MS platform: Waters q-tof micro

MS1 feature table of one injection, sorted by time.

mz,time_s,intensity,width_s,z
921.764,443,2.4e3,3,-
862.704,443,2.0e3,3,1
820.731,443,5.0e3,3,-
975.740,443,3.3e3,2,1
860.774,443,1.5e3,2,-
991.715,443,3.3e3,3,1
1084.866,443,3.2e3,4,1
832.710,443,2.5e3,2,-
970.785,443,5.3e3,3,1
869.734,443,1.9e3,6,-
326.378,443,1.3e3,31,-
794.718,444,8.9e3,5,1
807.718,444,7.6e3,4,1
949.727,444,2.0e3,2,1
781.703,444,2.4e3,3,-
745.630,444,6.5e3,3,1
885.755,444,1.6e3,3,-
841.661,444,1.5e3,6,-
798.707,444,1.4e3,3,-
761.605,445,5.6e3,3,1
944.772,445,4.1e3,3,1
1070.349,445,2.5e3,3,1
965.699,445,2.2e3,3,1
872.756,445,1.6e3,3,-
995.855,445,1.4e3,3,1
839.652,445,5.4e3,8,-
1068.348,445,2.5e3,2,-
782.709,445,2.0e3,3,-
722.509,445,1.9e3,14,-
945.761,445,1.7e3,3,-
776.748,445,1.4e3,2,-
823.678,445,4.9e3,8,1
708.507,445,2.0e3,11,-
972.799,445,2.0e3,5,-
859.750,445,3.5e3,7,1
970.825,446,6.8e3,3,-
821.738,446,2.7e3,7,-
799.688,446,1.5e3,2,-
964.785,446,1.4e3,1,-
996.832,446,1.4e3,5,-
